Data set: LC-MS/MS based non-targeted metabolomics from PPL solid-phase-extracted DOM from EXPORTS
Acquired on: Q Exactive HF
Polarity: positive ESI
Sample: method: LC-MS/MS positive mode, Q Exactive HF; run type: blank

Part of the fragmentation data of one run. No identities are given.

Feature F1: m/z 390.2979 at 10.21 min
390.3025:100% 74.0970:17% 303.3180:7% 255.2178:6%

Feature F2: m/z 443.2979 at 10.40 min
275.1096:100% 74.0969:34% 385.2931:18% 303.3402:11% 90.9773:11%

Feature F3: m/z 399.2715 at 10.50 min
74.0969:100% 303.3268:67% 315.1549:39% 189.0157:38% 57.0704:37% 285.2885:32% 149.8758:32%

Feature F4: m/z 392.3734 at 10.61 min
74.0971:100% 129.9882:13% 57.0706:9% 80.9487:6% 303.3284:5% 90.9771:5% 62.9823:4% 371.0168:3% 316.2166:3% 151.0986:3%

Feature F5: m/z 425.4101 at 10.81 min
74.0970:100% 57.0706:11% 224.0822:3%

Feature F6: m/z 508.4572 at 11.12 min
74.0971:100% 217.0432:13% 57.0706:11% 303.3208:4% 280.3468:2% 414.2697:2% 80.9554:2%

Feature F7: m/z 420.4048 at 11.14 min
74.0971:100% 218.1365:13% 57.0707:13% 218.1110:7% 105.8733:3%

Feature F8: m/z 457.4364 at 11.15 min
74.0970:100% 57.0705:8% 303.3363:6% 362.8990:4%

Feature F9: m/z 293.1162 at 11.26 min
74.0970:100% 57.0705:11% 155.9758:2% 122.1236:2%

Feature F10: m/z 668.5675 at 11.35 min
74.0970:100% 216.9114:14% 57.0705:11% 303.3284:3% 83.0152:2% 288.8126:2% 270.7046:2% 180.9094:2% 292.9448:2% 376.2831:2%

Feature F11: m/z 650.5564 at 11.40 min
74.0970:100% 217.0620:19% 57.0707:11% 217.0363:8% 303.3325:7% 327.6775:4% 198.2202:4% 56.9945:4% 343.0946:4%

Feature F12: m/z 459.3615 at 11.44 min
74.0970:100% 347.1779:35% 235.0515:29% 291.1152:25% 57.0705:18% 224.0992:7% 303.3248:7% 58.0348:6% 177.1632:5%

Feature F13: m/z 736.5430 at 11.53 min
74.0971:100% 217.1455:30% 495.2643:12% 57.0705:12% 303.3286:6% 304.6715:5% 95.9953:5%

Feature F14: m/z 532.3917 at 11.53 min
74.0971:100% 216.8959:34% 303.3239:13% 57.0706:11% 128.8925:6% 162.8848:6% 75.1002:5%

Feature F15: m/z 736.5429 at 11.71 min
74.0970:100% 216.9089:12% 57.0705:10% 495.2629:9% 439.2050:6% 303.3333:5% 216.8831:5% 607.3952:4% 383.1382:3% 208.0346:3%

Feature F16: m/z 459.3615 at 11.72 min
74.0971:100% 219.7078:22% 57.0705:12% 54.1735:8% 360.7470:7% 92.6640:7% 51.5947:6% 52.8615:6% 262.5686:6% 67.5243:6%

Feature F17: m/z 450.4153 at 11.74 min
74.0970:100% 217.1166:22% 370.2991:10% 57.0706:8% 303.3288:5% 151.8049:3%

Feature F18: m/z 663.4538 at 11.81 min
495.2663:100% 439.2033:65% 383.1404:54% 327.0783:46% 551.3271:36% 57.0706:22% 607.3854:12% 251.0472:7% 303.3399:6% 663.4531:5%

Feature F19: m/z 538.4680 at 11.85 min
74.0970:100% 217.8420:12% 217.8176:10% 303.3283:6% 534.7209:5% 91.1192:5% 258.7828:4%

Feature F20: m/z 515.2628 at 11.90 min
515.2626:100% 217.2097:16% 142.9390:15% 303.3343:5% 395.3135:4% 74.0971:3% 239.7900:3% 64.9776:3% 83.0380:2%

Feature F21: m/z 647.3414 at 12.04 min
647.3410:100% 217.8812:18% 527.3901:13% 71.9251:5% 303.3299:5% 191.1686:4% 196.9948:3% 53.0593:3% 170.9086:3%

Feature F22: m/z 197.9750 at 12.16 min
62.9824:100% 129.9876:79% 142.1587:23% 85.9983:18% 90.9769:12% 69.0701:4%

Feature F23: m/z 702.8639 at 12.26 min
226.9514:100% 90.9771:57% 158.9642:49% 129.9872:8% 64.9780:5% 362.9288:5% 157.9623:4% 71.9885:4% 360.7039:4% 293.8841:4%

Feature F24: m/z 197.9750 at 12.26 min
62.9824:100% 129.9877:75% 142.1590:19% 85.9982:10% 90.9770:9% 94.9195:4% 102.9973:4% 105.9749:4%

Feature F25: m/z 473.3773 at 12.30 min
74.0971:100% 64.9780:6% 295.0219:5%

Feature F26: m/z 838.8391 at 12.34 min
226.9516:100% 158.9642:53% 90.9770:49% 362.9256:20% 219.1089:14% 74.0970:9% 219.1333:9% 226.9759:7% 129.9878:7% 294.9380:6%

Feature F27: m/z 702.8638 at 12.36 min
226.9514:100% 90.9771:68% 158.9643:65% 220.0258:8% 89.0603:7% 303.3404:4% 362.9274:4% 95.1102:3% 66.0118:3%

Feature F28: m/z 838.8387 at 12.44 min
226.9515:100% 158.9639:43% 90.9771:42% 362.9272:16% 219.1273:13% 74.0970:7% 294.9410:6% 219.1052:6% 129.9879:5% 402.0048:5%

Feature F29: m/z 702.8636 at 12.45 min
226.9514:100% 90.9771:68% 158.9641:65% 362.9253:8% 224.0740:4% 505.3997:3% 114.8691:2% 77.8960:2%

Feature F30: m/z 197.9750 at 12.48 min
62.9824:100% 129.9876:74% 142.1591:19% 85.9979:13% 90.9766:10% 83.0858:4% 186.8901:3% 122.8371:3% 94.9351:3%
